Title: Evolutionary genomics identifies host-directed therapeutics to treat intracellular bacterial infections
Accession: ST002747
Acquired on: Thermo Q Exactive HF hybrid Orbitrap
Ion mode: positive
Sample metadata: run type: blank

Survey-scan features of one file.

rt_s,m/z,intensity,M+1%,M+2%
509,332.9332,1.6e5,-,-
509,236.9566,9.5e4,-,-
509,61.0398,5.6e5,-,-
509,205.0856,9.0e4,-,-
509,111.0553,8.8e4,-,-
510,191.1276,8.6e4,-,-
510,213.2114,1.0e5,-,-
510,214.9728,9.6e4,-,-
510,107.0861,3.5e5,-,-
510,325.9992,2.6e5,-,-
510,218.0670,2.3e5,-,-
510,347.9812,1.5e5,-,-
510,113.0709,8.5e4,-,-
511,269.0489,5.4e5,-,-
511,296.0098,1.6e5,-,-
511,156.0705,1.2e6,-,-
511,184.9854,5.1e5,-,-
511,273.0200,2.3e5,-,-
511,423.1004,2.0e5,-,-
511,499.0956,1.8e5,-,-
511,97.0396,1.2e5,-,-
512,102.1277,7.1e5,11,-
512,168.0655,3.8e5,-,-
512,218.1406,3.3e5,-,-
512,198.1764,2.7e5,-,-
512,400.1116,1.7e5,-,-
512,173.4595,1.6e5,-,-
512,174.7508,1.5e5,-,-
512,232.1564,1.4e5,-,-
512,403.1170,1.3e5,-,-
512,391.1631,1.2e5,-,-
512,672.1907,1.1e5,-,-
512,171.0674,9.8e4,-,-
512,107.0863,1.3e6,-,-
512,175.1026,1.3e6,-,-
512,401.1186,9.6e5,-,-
512,175.0930,7.8e5,-,-
512,195.0791,6.8e5,-,-
512,170.0785,6.1e5,-,-
512,574.2144,6.1e5,31,25
512,81.0640,6.0e5,-,-
512,212.0590,5.3e5,-,-
512,172.0907,4.6e5,-,-
512,342.1679,4.3e5,32,-
512,368.1751,3.7e5,-,-
512,171.0844,2.9e5,-,-
512,106.0801,2.7e5,-,-
512,345.1869,2.7e5,-,-
512,156.0612,2.7e5,-,-
512,76.0363,2.4e5,-,-
512,573.2085,2.3e5,-,-
512,86.7983,2.2e5,-,-
512,60.0748,2.2e5,-,-
512,155.0641,2.0e5,-,-
512,596.1966,1.8e5,-,-
512,166.0531,1.8e5,-,-
512,86.8000,1.6e5,-,-
512,197.1675,1.2e5,-,-
512,341.1614,1.1e5,-,-
512,158.1536,1.0e5,-,-
512,84.0808,9.6e4,-,-
512,75.0301,3.3e5,-,-
512,96.0443,1.3e5,-,-
512,172.1525,1.2e5,-,-
513,348.1886,2.1e5,-,-
513,98.9842,1.5e5,-,-
513,95.0604,1.5e5,-,-
513,128.1069,1.2e5,-,-
513,249.1849,1.2e5,-,-
513,324.1974,1.2e6,-,-
513,552.2186,1.9e5,-,-
513,73.0648,1.8e5,-,-
514,379.1227,3.7e5,-,-
514,225.1686,3.7e5,-,-
514,147.0763,2.8e5,-,-
514,214.0737,2.8e5,-,-
514,177.1115,1.1e5,-,-
514,124.0391,8.7e4,-,-
515,150.0951,7.1e5,-,-
515,95.0491,6.9e5,-,-
515,173.0835,4.4e5,-,-
515,77.0390,4.2e5,-,-
515,198.1235,2.5e5,-,-
515,356.1205,1.9e5,-,-
515,61.0496,1.1e5,-,-
515,170.0960,9.9e4,-,-
515,508.2277,9.7e5,15,21
515,302.2018,9.4e5,-,-
515,325.1901,8.0e5,-,-
515,133.0686,7.9e5,-,-
515,146.1650,5.8e5,-,-
515,507.2213,3.1e5,-,-
515,156.0791,2.5e5,-,-
516,152.6362,3.5e5,-,-
516,151.5817,3.3e5,-,-
516,105.0960,2.9e5,-,-
516,86.0569,2.7e5,-,-
516,324.1839,1.7e5,-,-
516,75.7995,1.1e5,-,-
516,214.9729,1.0e5,-,-
516,357.1272,7.0e5,-,-
516,190.0635,3.3e5,-,-
516,530.2084,1.9e5,-,-
516,232.1134,1.3e5,-,-
517,196.1454,1.8e5,-,-
517,105.0447,1.1e5,-,-
517,247.0534,3.8e5,-,-
517,477.0855,1.3e5,-,-
517,347.1724,1.2e5,-,-
517,75.0998,1.1e5,-,-
517,135.1015,9.4e5,-,-
517,196.0717,3.1e5,-,-
517,455.1040,3.0e5,-,-
517,157.0630,2.2e5,-,-
517,445.1484,1.0e5,-,-
518,197.1670,1.1e5,-,-
518,94.0651,9.3e4,-,-
519,63.0633,1.4e6,-,-
519,314.0880,3.7e5,-,-
519,304.0037,2.4e5,-,-
519,379.1095,2.3e5,-,-
519,325.9857,2.0e5,-,-
519,86.0790,1.7e5,-,-
519,412.0647,1.4e5,-,-
519,401.9807,1.0e5,-,-
519,422.1496,8.7e4,-,-
519,91.0581,1.2e6,-,-
519,106.0498,1.1e6,-,-
519,108.0624,6.2e5,-,-
519,271.0492,5.1e5,-,-
519,260.9646,3.2e5,-,-
519,60.0445,3.0e5,-,-
519,369.0259,2.3e5,-,-
519,336.0703,1.5e5,-,-
519,293.0310,1.2e5,-,-
519,323.9731,9.0e4,-,-
519,204.0141,1.1e5,-,-
520,214.0343,1.6e5,-,-
520,208.9935,3.0e5,-,-
520,282.9466,1.6e5,-,-
520,225.1687,1.2e5,-,-
521,136.0617,8.2e5,-,-
521,107.0702,2.1e5,-,-
521,153.0325,1.4e5,-,-
521,358.9415,1.3e5,-,-
521,322.0766,1.2e5,-,-
521,349.1173,1.1e5,-,-
521,106.0865,1.6e6,-,-
521,196.1793,2.2e5,-,-
521,113.9636,1.7e5,-,-
521,230.9753,1.3e5,-,-
521,209.9458,9.4e4,-,-
522,313.8884,1.2e5,-,-
522,234.9561,4.3e5,-,-
522,184.0579,1.7e5,-,-
522,261.9172,1.5e5,-,-
522,172.9562,1.2e5,-,-
522,332.9332,1.2e5,-,-
522,154.9902,1.1e5,-,-
522,142.9479,3.4e5,-,-
522,193.9296,1.7e5,-,-
522,183.9885,9.6e4,-,-
522,181.9880,8.8e4,-,-
523,114.0913,9.6e5,-,-
523,133.0607,3.3e5,-,-
523,291.9065,2.0e5,-,-
523,139.9877,1.2e5,-,-
523,87.0628,9.2e5,-,-
523,86.0566,3.6e5,-,-
524,302.9751,2.3e5,-,-
524,232.1136,1.0e5,-,-
524,77.0390,4.6e5,-,-
524,214.0320,2.4e5,-,-
524,214.0691,1.9e5,-,-
524,293.0196,1.7e5,-,-
524,72.0808,3.7e5,-,-
525,377.0521,3.2e5,-,-
525,134.0527,2.7e5,-,-
525,146.1649,2.6e5,-,-
525,174.0951,1.6e5,-,-
525,72.0444,1.2e5,-,-
525,197.1668,9.0e4,-,-
525,208.1539,8.7e4,-,-
525,132.0624,1.3e6,-,-
525,173.0611,1.2e6,-,-
525,355.0702,9.4e5,-,-
525,301.1510,8.2e5,15,-
525,85.0506,7.2e5,-,-
525,453.0470,4.6e5,-,-
525,505.1420,4.3e5,37,-
525,107.0863,3.7e5,-,-
525,88.0472,3.0e5,-,-
525,150.5582,2.4e5,-,-
525,151.6026,2.3e5,-,-
525,84.0444,2.1e5,-,-
525,130.0498,2.0e5,-,-
525,226.1635,1.9e5,-,-
525,141.1132,1.5e5,-,-
525,357.0826,1.3e5,-,-
525,345.1147,1.2e5,-,-
525,109.0760,8.3e4,-,-
526,148.0603,1.4e6,7,-
526,70.0652,1.9e5,-,-
526,357.0708,1.3e5,-,-
526,323.1328,1.3e5,-,-
526,149.0668,1.2e5,-,-
526,178.0354,9.1e4,-,-
526,214.1209,8.1e4,-,-
526,120.0655,8.1e4,-,-
526,104.0674,3.6e5,-,-
526,214.1451,2.4e5,-,-
526,551.0231,1.3e5,-,-
526,354.0634,1.3e5,-,-
526,504.1346,1.2e5,-,-
526,136.1049,9.3e4,-,-
526,359.0663,8.8e4,-,-
527,356.0735,1.4e5,-,-
527,234.1150,9.7e4,-,-
527,475.0290,1.3e5,-,-
527,246.0250,3.5e5,-,-
527,195.0430,3.1e5,-,-
527,251.0039,2.0e5,-,-
527,168.1230,9.2e4,-,-
527,94.0771,8.3e4,-,-
528,302.9752,3.3e5,-,-
528,400.9519,1.8e5,-,-
528,324.9572,1.7e5,-,-
528,344.0018,1.5e5,-,-
528,272.9857,1.3e5,-,-
528,113.0709,1.8e5,-,-
528,182.1404,1.5e5,-,-
529,183.1468,1.1e6,7,-
529,132.1018,4.7e5,-,-
529,119.0684,4.7e5,-,-
529,166.1203,3.3e5,-,-
529,198.0847,3.1e5,-,-
529,115.0865,9.2e4,-,-
529,536.1645,1.0e5,-,-
530,214.0799,6.5e5,-,-
530,105.0447,9.2e4,-,-
530,188.1756,8.1e4,-,-
530,87.0632,7.5e5,-,-
530,142.0038,1.5e5,-,-
531,214.1153,1.0e5,-,-
532,136.0617,8.9e5,-,-
532,172.9562,1.6e5,-,-
532,197.1674,9.9e4,-,-
532,142.9480,4.4e5,-,-
533,223.9880,2.3e5,-,-
534,147.1127,4.9e5,-,-
534,64.0159,4.3e5,-,-
534,214.1478,2.3e5,-,-
534,72.0444,1.2e5,-,-
535,184.0580,1.9e5,-,-
535,97.9688,1.3e5,-,-
535,370.8390,1.1e5,-,-
535,114.0913,8.7e5,-,-
535,328.0112,9.2e4,-,-
536,196.2203,8.1e4,-,-
536,92.0369,1.1e5,-,-
537,313.8884,2.1e5,-,-
537,61.0398,6.6e5,-,-
537,203.1500,1.2e5,-,-
537,220.8909,1.1e5,-,-
537,240.9247,9.8e4,-,-
537,95.0491,6.9e5,-,-
538,214.0296,2.0e5,-,-
538,348.8570,9.9e4,-,-
538,209.9457,1.1e5,-,-
538,168.0766,9.1e4,-,-
539,77.0390,4.4e5,-,-
539,170.0116,1.7e5,-,-
539,105.0446,9.6e4,-,-
539,332.9332,2.1e5,-,-
539,262.9068,1.0e5,-,-
540,261.9172,2.1e5,-,-
540,411.8653,8.8e4,-,-
540,114.0913,9.8e5,-,-
540,291.9065,3.5e5,-,-
540,193.9297,2.4e5,-,-
540,84.0444,1.2e5,-,-
540,156.1260,9.8e4,-,-
540,389.8833,8.8e4,-,-
540,370.0521,1.9e5,-,-
541,231.1025,8.3e4,-,-
541,348.0701,1.3e6,14,-
541,136.0617,8.8e5,-,-
541,144.0655,1.6e5,-,-
541,196.1187,8.9e4,-,-
542,196.1611,2.0e5,-,-
542,61.0398,6.5e5,-,-
542,557.9636,8.3e4,-,-
543,459.9869,3.5e5,17,-
543,331.0764,2.4e5,-,-
543,450.0316,8.1e4,-,-
543,615.1744,8.5e5,26,11
543,362.0101,3.4e5,20,18
543,214.0329,2.9e5,-,-
543,637.1561,2.7e5,28,-
543,214.0701,2.1e5,-,-
543,226.1635,1.4e5,-,-
543,332.0682,9.1e4,-,-
543,655.1530,8.7e4,-,-
543,77.0390,5.1e5,-,-
543,77.0213,4.1e5,-,-
543,142.0036,1.6e5,-,-
543,105.0447,1.3e5,-,-
543,214.0600,8.4e4,-,-
544,179.0484,7.3e5,-,-
544,83.0603,4.4e5,-,-
544,77.0227,2.8e5,-,-
544,669.0937,1.6e5,-,-
544,162.0218,1.5e5,-,-
544,233.0591,1.2e5,-,-
544,352.0545,1.2e5,-,-
544,346.0466,8.7e4,-,-
544,481.9690,1.4e5,-,-
544,383.9920,1.3e5,-,-
545,196.1778,3.4e5,-,-
545,251.0692,1.3e5,-,-
545,233.1219,8.6e4,-,-
545,214.0304,2.3e5,-,-
546,61.0398,6.8e5,-,-
546,214.1451,2.2e5,-,-
547,196.1589,2.5e5,-,-
547,325.0429,1.6e5,-,-
548,196.1835,8.4e4,-,-
549,196.1549,8.6e4,-,-
551,142.0038,1.7e5,-,-
551,214.1118,1.5e5,-,-
551,105.0447,1.0e5,-,-
551,111.0916,8.8e4,-,-
551,114.0913,1.0e6,-,-
551,116.0706,6.8e5,-,-
551,102.1277,6.8e5,-,-
551,154.9901,1.3e5,-,-
551,392.8207,8.7e4,-,-
551,205.0856,8.4e4,-,-
552,61.0398,7.3e5,-,-
552,142.9480,4.3e5,-,-
552,313.8885,2.2e5,-,-
552,86.0600,1.4e5,-,-
552,166.0862,9.5e4,-,-
552,134.0447,4.8e5,-,-
553,124.0586,2.5e5,-,-
553,214.0701,1.8e5,-,-
553,84.0444,1.3e5,-,-
553,90.9766,1.2e5,-,-
554,211.0378,1.8e5,-,-
554,154.0168,1.4e5,-,-
554,197.1675,1.0e5,-,-
554,228.2319,8.7e4,-,-
555,158.9614,1.3e5,-,-
555,196.1797,2.4e5,-,-
556,196.1176,9.3e4,-,-
557,196.1556,1.1e5,-,-
558,106.0863,1.5e6,-,-
558,234.9563,6.4e5,-,-
558,262.9068,9.4e4,-,-
558,272.8621,8.1e4,-,-
559,157.1348,1.4e5,-,-
559,760.4294,1.2e5,-,-
559,760.5546,1.2e5,-,-
560,88.0757,7.6e5,-,-
560,93.0738,1.5e6,-,-
560,114.0913,9.9e5,-,-
560,285.1974,4.7e5,15,-
560,132.0767,2.3e5,-,-
560,760.6799,1.4e5,-,-
560,196.1840,8.8e4,-,-
560,253.0083,8.6e4,-,-
561,91.0542,1.7e5,-,-
561,443.8026,9.5e4,-,-
561,97.0284,1.1e5,-,-
561,102.1277,6.2e5,-,-
561,291.9065,5.5e5,-,-
561,411.8655,1.3e5,-,-
562,146.9802,4.1e5,-,-
562,196.1796,2.1e5,-,-
562,214.1442,2.0e5,-,-
562,158.9612,1.8e5,-,-
562,238.9273,1.2e5,-,-
563,95.0491,8.0e5,-,-
563,214.0630,1.1e5,-,-
563,214.1191,8.6e4,-,-
563,240.9247,1.4e5,-,-
563,332.9332,3.3e5,-,-
563,214.0293,2.2e5,-,-
563,446.8338,2.1e5,-,-
563,214.0668,1.0e5,-,-
564,156.0767,1.3e6,8,-
564,144.9821,8.1e5,-,-
564,348.8569,3.6e5,-,-
564,370.8390,1.9e5,-,-
564,110.0713,1.6e5,-,-
564,448.8343,1.4e5,-,-
564,350.8576,9.8e4,-,-
564,61.0398,7.6e5,-,-
564,391.8837,1.6e5,-,-
564,468.8161,1.2e5,-,-
